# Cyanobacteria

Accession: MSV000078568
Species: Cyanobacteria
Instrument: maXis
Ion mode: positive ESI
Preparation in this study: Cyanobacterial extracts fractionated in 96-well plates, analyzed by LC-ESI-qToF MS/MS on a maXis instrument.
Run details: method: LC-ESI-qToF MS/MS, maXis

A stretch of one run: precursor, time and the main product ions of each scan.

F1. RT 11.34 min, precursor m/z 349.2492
MAJOR at m/z 347.1695, 202.2482, 228.8518, 347.2531, 347.1233, 173.9654, 219.1793.

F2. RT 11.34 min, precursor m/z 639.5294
MAJOR at m/z 283.2626, 637.5310, 569.3116, 311.2917, 226.9503, 261.1472, 431.9264, 435.1647, 275.1304, 371.1632, 454.2939, 570.3219, 379.9393, 255.2324, 538.8256, 200.9512, 128.1418, 217.1045, 158.9651, 230.9849, 256.9710, 369.2184.

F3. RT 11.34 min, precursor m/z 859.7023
MAJOR at m/z 226.9522, 441.2983, 243.9461, 789.5356, 362.9292, 443.3109, 413.2634, 634.9202, 279.0886, 470.2550, 491.3445, 787.8060, 227.9016, 334.1242, 380.9329, 696.9362, 722.8132, 728.8124, 174.9957, 516.9377, 619.5320, 675.4777.

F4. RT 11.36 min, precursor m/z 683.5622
MAJOR at m/z 226.9529, 158.9662, 681.5986, 311.3080, 181.0914, 617.3792, 90.9732, 252.8727, 379.9391, 224.0608, 283.2658, 430.9254, 532.1398, 313.1715, 672.2233, 179.1446, 320.8699, 265.9601, 362.8608, 222.0668, 286.1498, 498.9021.

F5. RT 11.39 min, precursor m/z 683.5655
MAJOR at m/z 362.9214, 680.4757, 226.9525, 216.9403, 595.5403, 651.4208, 377.1402, 613.3448, 470.2031, 263.1283, 555.3141, 150.1271, 158.9686, 681.0066, 681.5922, 464.5335, 629.2670, 155.0913, 241.2483, 614.3595, 619.5466, 252.8695.

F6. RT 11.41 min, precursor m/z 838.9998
MAJOR at m/z 226.9508, 634.8605, 362.9293, 430.9159, 158.9634, 566.8843, 702.8633, 771.4915, 835.5743, 294.9404, 363.9261, 227.9582, 432.8990, 530.8362, 359.1930, 400.2987, 498.8999, 122.0947, 242.9321, 730.5251.
MINOR at m/z 346.1561, 524.8264.

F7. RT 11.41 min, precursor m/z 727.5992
MAJOR at m/z 685.4304, 686.4354, 226.9482, 158.9643, 592.8136, 454.8615, 270.9870, 640.5871, 725.5947, 723.6396, 400.2509, 590.8193, 284.8147, 189.0846, 321.8682, 512.8236, 268.9666, 253.8795, 189.1338, 663.3218, 325.0711, 375.0135.

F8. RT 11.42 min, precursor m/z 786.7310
MAJOR at m/z 226.9512, 784.5638, 430.9100, 783.1871, 729.5278, 622.8933, 207.1042, 583.8918, 353.1580, 566.9127, 617.4085, 595.4229, 235.0911, 243.9406, 297.0799, 634.8769, 158.9633, 294.9300, 378.8960, 563.4972, 654.9033, 122.0993.

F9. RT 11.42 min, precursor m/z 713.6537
MAJOR at m/z 711.4316, 226.9513, 158.9633, 159.9759, 316.1819, 287.1499, 169.0945, 471.9428, 305.9732, 401.9406, 411.2528, 441.9476, 479.2458, 510.9868, 265.9630, 309.2082, 677.8832, 347.2602, 572.4407, 711.5734, 362.9285, 710.7413.

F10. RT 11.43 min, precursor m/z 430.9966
MAJOR at m/z 226.9515, 429.3203, 158.9638, 311.2900, 429.2732, 429.1734.
MINOR at m/z 83.9806, 294.9521, 164.9265, 159.9635, 320.8751, 359.1746, 415.2489, 149.0213, 127.1481, 227.9515, 312.3093, 428.7462, 427.2643, 429.2474, 243.0720, 373.2666.

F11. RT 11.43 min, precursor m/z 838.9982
MAJOR at m/z 226.9521, 566.8875, 362.9300, 634.8812, 702.8707, 265.9567, 771.4935, 430.9101, 567.8882, 703.8526, 228.9547.
MINOR at m/z 417.9179, 366.9467, 537.9224, 294.9479, 772.4844, 256.9612, 207.0959, 226.9832, 352.8934, 371.1706, 437.1924.

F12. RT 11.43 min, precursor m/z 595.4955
MAJOR at m/z 226.9518, 525.2855, 388.8570, 362.9285, 526.3041, 550.5994, 554.4374, 252.8791, 593.3280, 243.1175, 369.2372, 389.0572, 557.5246, 592.3740, 347.1693, 430.9073, 298.1787, 527.8384, 391.2266, 254.2890, 424.1442, 456.8379.

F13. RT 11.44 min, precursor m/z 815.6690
MAJOR at m/z 226.9507, 150.1273, 207.0988, 362.9292, 337.1423, 813.5004, 320.8591, 543.3658, 265.9712, 532.3600, 609.7937, 120.0761, 485.3059, 509.1450, 646.3925, 270.9775, 305.1319, 391.2699, 540.8806, 610.4621, 813.6285, 443.3045.

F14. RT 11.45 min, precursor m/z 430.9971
MAJOR at m/z 226.9510, 429.3192, 158.9627, 90.9770, 320.8663, 362.9351, 415.2556.
MINOR at m/z 146.0389, 429.1647, 159.9661, 224.9881, 227.9557, 397.2357, 387.3166, 429.3752, 160.9819, 230.9848, 265.1689, 311.2869, 428.2891, 311.3220, 312.2883.

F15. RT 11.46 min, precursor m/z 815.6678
MAJOR at m/z 226.9494, 430.9116, 151.1298, 135.0021, 385.2244, 164.0767, 187.0710, 224.0042, 242.9371, 449.9063, 461.8142, 346.8714, 748.5157, 150.1268, 769.7663, 813.8306, 546.9385, 595.4110, 757.8865, 397.1802, 506.9967, 651.4715.

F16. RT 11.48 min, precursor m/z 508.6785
MAJOR at m/z 254.2847, 441.2923, 226.9544, 270.3296, 256.3080, 481.2613, 214.1185, 109.0950, 158.9611, 204.1117, 371.1785, 227.1662, 438.2792, 440.1557, 423.1819, 200.9599, 259.1285, 337.1461, 506.3105, 483.3632, 362.9292, 163.0385.

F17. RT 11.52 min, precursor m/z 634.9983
MAJOR at m/z 362.9267, 430.9133, 226.9510, 158.9643, 498.9054, 265.9672, 566.8907, 333.9647, 431.9186, 615.4144, 184.8870, 617.4471, 569.3360, 362.9761, 568.3083, 538.6002, 235.9073, 295.9092, 539.3717, 633.4436, 194.1366, 438.6591.

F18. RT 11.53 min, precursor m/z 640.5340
MAJOR at m/z 311.2972, 448.9203, 638.6670, 395.3393, 122.1048, 574.8828, 420.8876, 136.1052, 330.2371, 569.3097, 158.9615, 243.9451, 570.3151, 163.0032, 228.1423, 324.3516, 445.3019, 637.4825, 638.3514, 283.2656, 285.2692, 513.5151.

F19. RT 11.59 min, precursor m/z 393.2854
MAJOR at m/z 391.2051, 265.9563, 196.1315, 149.0245, 158.9666, 390.1876, 226.9457, 122.0331, 283.9689, 391.0957, 391.2408.

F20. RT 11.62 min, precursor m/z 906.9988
MAJOR at m/z 226.9505, 494.5625, 362.9226, 158.9673, 634.8787, 702.8566, 566.8867, 904.5669, 498.9070, 903.5608, 600.8781, 903.6414, 256.1864, 703.8726, 200.9510, 817.9328, 838.8403, 903.7379, 187.0516, 388.8525, 704.8787, 770.8531.

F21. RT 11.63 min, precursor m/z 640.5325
MAJOR at m/z 638.2186, 226.9548, 283.2613, 638.3851, 117.0880, 164.0025, 553.3034, 637.1118, 638.6115, 279.0913, 437.2084, 108.0808, 186.0841, 285.2883, 637.5387, 227.9582, 311.2954, 158.9674, 320.8729, 462.2711, 246.1588, 482.2123.

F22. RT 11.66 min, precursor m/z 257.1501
MAJOR at m/z 239.1570, 187.0489, 124.1037, 185.1163, 255.2128, 255.1400.

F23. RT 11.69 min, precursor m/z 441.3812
MAJOR at m/z 315.1515, 439.2363, 245.1014, 238.8953, 232.9784, 127.0334, 353.2403, 220.1401, 371.1620, 372.1825, 348.7855, 233.9787, 271.0686, 162.9059, 419.2318, 438.4862, 238.9569, 273.0345, 439.1114, 438.2309.

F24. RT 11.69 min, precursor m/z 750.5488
MAJOR at m/z 709.3823, 711.3811, 710.3807, 712.3799, 226.9518, 748.5764.
MINOR at m/z 636.4521, 635.4429, 747.5682, 265.9724, 746.8419, 695.3610, 683.4388, 693.3518, 694.3511, 710.4783, 693.4163, 566.8789, 750.5430, 653.3266, 747.7248, 162.0461.

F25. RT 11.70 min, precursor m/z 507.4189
MAJOR at m/z 505.3184, 226.9513, 441.2977, 442.3069, 437.2388, 304.2004, 256.2955, 469.3413, 171.0587, 184.8834, 304.9957, 504.3314, 463.2981, 476.8221, 184.1023, 214.1237, 254.1519, 427.0166, 499.8479, 216.9310, 504.8249, 304.1379.

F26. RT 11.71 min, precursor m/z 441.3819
MAJOR at m/z 438.4726, 438.2375, 226.9471, 439.2287, 218.1169, 438.2722, 438.3869, 122.1058, 135.0020, 371.1578, 347.1677, 226.1324, 375.1524, 303.0983, 304.9822, 317.9074, 243.9443, 439.5167, 163.1145, 372.1607, 439.2738.

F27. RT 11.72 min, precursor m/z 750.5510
MAJOR at m/z 709.3796, 710.3828, 711.3814, 712.3867, 747.5709.
MINOR at m/z 748.5861, 695.3365, 693.3476, 713.3671, 694.3523, 226.9505, 521.2291.

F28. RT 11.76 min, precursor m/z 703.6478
MAJOR at m/z 226.9522, 430.9127, 158.9637, 591.3866, 345.1641, 592.3881, 566.8845, 479.2551, 362.9264, 701.3912, 634.8666, 469.9238, 663.4346, 567.8825, 294.9403, 461.2491, 265.9623, 227.9585, 228.9542, 535.3326, 431.9184, 480.2797.

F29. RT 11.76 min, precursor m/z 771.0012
MAJOR at m/z 226.9511, 430.9122, 362.9281, 158.9660, 566.8930, 498.8948, 703.5070, 167.0098, 704.5225, 767.9738, 702.8639, 418.0178, 504.8686.
MINOR at m/z 189.0894, 274.2254, 296.9144, 301.1983, 253.1817, 569.3107, 634.8690, 271.1500, 329.0103.

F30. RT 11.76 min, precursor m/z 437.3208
MAJOR at m/z 435.2910, 434.2750, 243.2540, 221.1505, 232.9853, 245.0635, 369.1553, 374.2605, 184.8965, 111.1155, 343.7935, 250.0192, 435.2414, 435.1859, 185.8936, 226.9462, 327.1577, 371.1658.

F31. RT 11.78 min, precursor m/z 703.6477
MAJOR at m/z 591.3817, 430.9157, 226.9506, 498.9007, 362.9237, 158.9625, 566.8869, 592.3860, 461.2566, 479.2602, 345.1650, 593.3980, 430.9890, 401.9310, 469.9166, 431.9157, 700.4976, 432.9203, 480.2606, 701.4031.
MINOR at m/z 294.9375, 209.9801.

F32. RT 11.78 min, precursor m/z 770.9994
MAJOR at m/z 226.9507, 430.9089, 498.8969, 566.8856, 158.9638, 634.8683, 436.9579, 704.5081, 703.5038, 431.9153, 362.9250, 567.9162, 165.0000, 350.9325, 401.9357, 498.9936, 524.8191.
MINOR at m/z 265.9620, 302.9867, 562.3488, 670.4988, 64.9187.

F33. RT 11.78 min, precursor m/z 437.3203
MAJOR at m/z 434.2820, 435.2707, 184.8878, 315.1665, 310.1599, 434.7438, 301.0053, 221.0560, 129.9921, 331.1253, 270.9733, 372.9848, 434.3663, 391.1977, 319.2450, 374.2551, 434.2327, 371.1614.

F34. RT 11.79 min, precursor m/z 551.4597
MAJOR at m/z 481.2628, 549.3351, 433.3012, 254.2976, 549.3777, 189.0623, 305.0961, 265.9677, 485.2354, 436.4963, 130.1561, 173.0814, 334.2829, 158.9654, 212.2467, 481.4164, 483.2650, 216.9160, 244.9454, 549.1492, 296.3355, 300.9535.

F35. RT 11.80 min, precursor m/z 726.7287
MAJOR at m/z 226.9533, 685.4326, 253.0745, 686.4384, 311.2935, 323.2683, 319.9498, 498.8958, 657.3564, 70.8925, 274.1137, 307.1745, 219.2079, 393.2784, 265.9591, 184.8994, 136.1090, 209.0841, 418.9095, 569.3254, 181.0498, 158.9594.

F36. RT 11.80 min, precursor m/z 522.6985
MAJOR at m/z 455.3128, 520.5859, 184.8902, 519.8308, 492.5653, 388.9658, 496.2109, 270.3170, 420.7322, 218.9224, 518.8196, 521.1810, 243.9438, 485.8012, 247.0928, 388.8555, 513.4628, 282.3108, 216.9372, 437.4782, 504.5475, 158.9661.

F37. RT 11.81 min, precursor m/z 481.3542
MAJOR at m/z 441.2973, 256.2593, 243.9314, 479.1971, 479.2965, 414.2597, 442.3024, 479.5064, 413.2357, 478.2244, 167.1232, 236.9769, 254.2914.
MINOR at m/z 315.1385, 399.2676, 478.3351, 478.2785, 479.2457.

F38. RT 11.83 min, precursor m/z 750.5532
MAJOR at m/z 709.3785, 711.3798, 710.3823, 712.3820.
MINOR at m/z 713.3818.

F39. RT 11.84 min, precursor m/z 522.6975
MAJOR at m/z 519.5634, 455.3120, 520.5726, 520.8416, 269.2755, 270.8778, 490.2835, 519.3486, 282.3141, 232.0977, 519.8094, 184.8897, 226.9513, 254.2812, 289.8965, 384.9684, 232.9776, 484.4545, 242.2833, 366.4113, 216.9244, 464.2478.

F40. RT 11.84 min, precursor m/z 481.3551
MAJOR at m/z 441.2933, 411.2367, 201.0997, 439.0349, 127.1474, 356.3537, 428.1672, 479.7797, 438.4640, 479.3962, 148.9986, 442.3004, 438.5139, 261.1037, 414.2789, 419.2345, 443.3023, 407.2017, 479.2526, 158.9651, 226.9564.

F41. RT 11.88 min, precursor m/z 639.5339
MAJOR at m/z 569.3112, 637.3838, 284.2686, 470.9468, 264.2692, 243.9710, 619.6288, 283.2631, 520.5790, 282.3304, 301.2151, 270.9792, 362.9309, 405.1363, 436.9443, 334.2711, 342.2378, 277.1058, 522.6194, 571.3150, 596.6199, 607.3929.

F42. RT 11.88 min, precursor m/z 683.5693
MAJOR at m/z 226.9517, 429.0898, 158.9668, 207.0646, 634.8828, 395.1184, 253.0698, 551.3275, 243.9524, 312.8773, 175.9619, 287.9516, 455.3008, 167.0713, 256.9725, 372.1696, 485.3788, 327.1508, 584.5891, 283.0263, 447.9221, 359.0367.

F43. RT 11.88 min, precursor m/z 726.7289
MAJOR at m/z 686.4385, 253.0735, 207.0727, 685.4368, 226.9509, 420.8778, 235.0589, 430.9119, 439.2680, 401.9346, 181.0479, 191.0726, 269.0925, 192.1357, 538.3464, 566.8958, 108.0803, 117.0659, 135.0013, 309.1393, 546.0328, 577.3519.

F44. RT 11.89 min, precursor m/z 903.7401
MAJOR at m/z 226.9527, 770.8611, 702.8589, 634.8669, 256.9652, 735.7958, 158.9630, 593.2808, 294.9498, 432.9233, 430.9124, 498.9077, 521.2430, 362.9226, 901.5805, 321.1709, 447.9348, 135.0013.
MINOR at m/z 494.5713, 508.8546, 150.1252, 283.2526.

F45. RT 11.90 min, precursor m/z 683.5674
MAJOR at m/z 158.9650, 634.8723, 681.4240, 498.9012, 495.2612, 235.0571, 615.3523, 150.0471, 605.9095, 613.3347, 682.0099, 345.0035, 639.5519, 305.2134, 430.9300, 147.1172, 505.7891, 107.0093, 226.9549, 283.2573, 90.9840, 256.1693.

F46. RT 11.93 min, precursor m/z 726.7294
MAJOR at m/z 685.4336, 686.4363, 658.6091, 327.1458, 226.9512, 551.4009, 439.2673, 660.8206, 184.9018, 595.8332, 153.0553, 320.8765, 640.4686, 495.3389, 254.0782, 489.4117, 583.8872, 724.8468, 64.0477, 561.2346, 592.8082, 724.4785.

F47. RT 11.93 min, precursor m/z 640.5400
MAJOR at m/z 226.9516, 619.6482, 569.3141, 311.2904, 570.3265, 504.9485, 638.6137, 300.9677, 506.9626, 167.1408, 336.9359, 166.0903, 175.9541, 377.0840, 537.2900, 256.9726, 162.9969, 436.9612, 425.2080, 606.8801, 264.2577, 621.6250.

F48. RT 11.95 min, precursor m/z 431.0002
MAJOR at m/z 226.9531, 158.9650, 429.3120.
MINOR at m/z 429.2564, 362.9276, 227.9485, 90.9894, 312.3074, 293.1909, 90.9723, 151.0819, 320.8704, 429.4677, 162.0146, 221.1405, 333.9899, 296.1591, 374.2672, 429.2079, 150.1295, 229.0091, 159.9646.

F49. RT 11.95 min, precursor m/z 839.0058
MAJOR at m/z 226.9522, 702.8632, 430.9150, 362.9287, 566.8947, 770.8542, 703.5104, 158.9686, 498.8995, 568.8806.
MINOR at m/z 771.4929, 379.1409, 129.9844, 770.5361, 834.6751, 837.2012, 837.4984, 431.8995, 364.9336, 635.3853, 148.9786, 207.0396.

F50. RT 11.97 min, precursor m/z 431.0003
MAJOR at m/z 226.9518, 158.9657, 228.9613.
MINOR at m/z 429.3187, 428.2303, 149.0201, 362.9358, 311.2975, 227.9522, 265.9548, 294.9305, 374.2755, 90.9725, 172.1134, 309.2867, 415.2461, 298.0940, 428.7265, 231.1009, 272.1260, 399.2260, 429.1581.

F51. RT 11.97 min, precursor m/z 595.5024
MAJOR at m/z 525.2870, 362.9272, 184.8853, 538.6042, 226.9618, 183.1092, 98.0316, 256.2103, 325.2376, 177.0905, 593.6337, 294.9397, 347.1764, 547.2656, 593.4044, 328.2084, 527.9349, 528.3007, 316.1692, 554.4660, 199.0897, 254.2887.

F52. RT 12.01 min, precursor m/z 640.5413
MAJOR at m/z 226.9496, 265.9594, 284.2642, 638.6004, 311.2997, 158.9699, 637.3869, 638.6758, 331.1927, 441.2340, 368.9592, 108.0781, 636.9572, 253.1745, 304.9732, 200.9526, 265.0502, 376.8514, 437.8799, 231.1010, 553.3062, 123.0964.

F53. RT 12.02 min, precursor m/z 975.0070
MAJOR at m/z 226.9509, 838.8324, 294.9401, 362.9257, 430.9097, 704.5012, 770.8443, 906.8210, 158.9626, 702.8663, 566.8967, 839.8275.
MINOR at m/z 227.9544, 150.1260, 537.9122, 173.0885, 570.1334, 771.8281, 436.1856, 809.8984, 838.9044, 325.0573.

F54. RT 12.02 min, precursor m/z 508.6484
MAJOR at m/z 441.2959, 256.2637, 439.1453, 506.8210, 371.1575, 424.2257, 442.3046, 489.8246, 129.9850, 476.3055, 268.8531, 438.2376, 315.1925, 407.2237, 257.2617, 464.5199, 506.3194, 259.1352, 331.1772, 440.1424, 441.1573, 506.5417.

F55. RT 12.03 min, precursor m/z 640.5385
MAJOR at m/z 570.3102, 226.9538, 311.2965, 569.3168, 520.5801, 637.3799, 278.2882, 300.9927, 90.9760, 283.2613, 219.1386, 347.1753, 383.2427, 136.1080, 514.4783, 301.2042, 571.4788, 251.2430, 265.2697, 419.0043, 439.8544, 121.0865.

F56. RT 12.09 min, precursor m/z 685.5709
MAJOR at m/z 683.4307, 158.9627, 243.9495, 271.0740, 362.9238, 226.9460, 566.8957.
MINOR at m/z 265.9642, 359.0228, 454.3264, 585.5050, 379.9230, 525.2753, 221.0853, 375.9619, 634.9224, 385.1690, 508.9729, 566.6035, 146.9692, 90.9740, 423.9835.

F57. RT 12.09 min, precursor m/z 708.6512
MAJOR at m/z 495.2610, 663.4532, 664.4589, 552.3340, 158.9625, 439.2031, 551.3274, 226.9508, 706.1098, 496.2708, 665.4648, 607.3857, 625.4568, 163.0517, 707.1469, 705.5296, 497.2779, 706.5038.
MINOR at m/z 135.0028, 314.9662, 122.0979, 432.9125.

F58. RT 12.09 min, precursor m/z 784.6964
MAJOR at m/z 122.0955, 226.9500, 123.0958, 158.9633.
MINOR at m/z 103.9536, 243.9406, 566.9000, 781.5228, 124.1069, 269.2444, 505.2628, 146.1045, 683.6544, 614.3499, 125.1067, 719.8047, 247.1594, 156.9510, 156.9859, 281.2099, 124.0891, 270.9776.

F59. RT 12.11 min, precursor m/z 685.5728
MAJOR at m/z 683.4305, 226.9490, 685.5732, 664.4646, 683.5263, 682.4373, 539.8586.
MINOR at m/z 149.0462, 521.9741, 497.2574, 414.2155, 429.0855, 179.1451, 681.4085, 241.1063, 119.0825, 199.1029, 304.9788, 336.9337, 187.0878, 242.9295, 328.9283.

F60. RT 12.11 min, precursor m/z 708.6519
MAJOR at m/z 495.2666, 663.4500, 551.3243, 439.2002, 496.2679, 664.4546, 552.3278, 607.3867.
MINOR at m/z 497.2709, 440.2046, 665.4604, 383.1408, 553.3334, 362.9207, 665.5112, 609.3917, 608.3889, 706.5627, 226.9526, 639.3909.

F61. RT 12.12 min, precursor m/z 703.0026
MAJOR at m/z 226.9511, 430.9152, 158.9646, 362.9224, 663.4537, 566.8824, 495.2652, 701.3981, 439.1987, 551.3281, 345.1646, 289.1024, 498.9025, 592.3787, 294.9392, 431.9168.
MINOR at m/z 317.8719, 147.1179, 176.9759, 401.9442, 591.3873, 209.0423.

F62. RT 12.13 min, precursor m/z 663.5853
MAJOR at m/z 495.2646, 439.2028, 496.2670, 607.3889, 362.9244, 661.4616, 551.3289, 608.3941, 226.9501, 440.2075, 383.1417, 430.9136, 552.3344, 498.9110, 660.6104, 158.9635, 307.1112, 384.1427, 283.2649, 441.2039, 661.3723, 439.2834.

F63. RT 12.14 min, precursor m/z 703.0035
MAJOR at m/z 226.9523, 495.2635, 663.4525, 430.9133, 158.9640, 551.3271, 362.9306, 701.4055, 439.2034, 498.8992, 566.8861, 607.3920, 227.9458, 699.4752, 479.2549, 686.4306, 591.3802.
MINOR at m/z 322.1548, 266.9774, 701.0956, 379.3268, 197.9707.
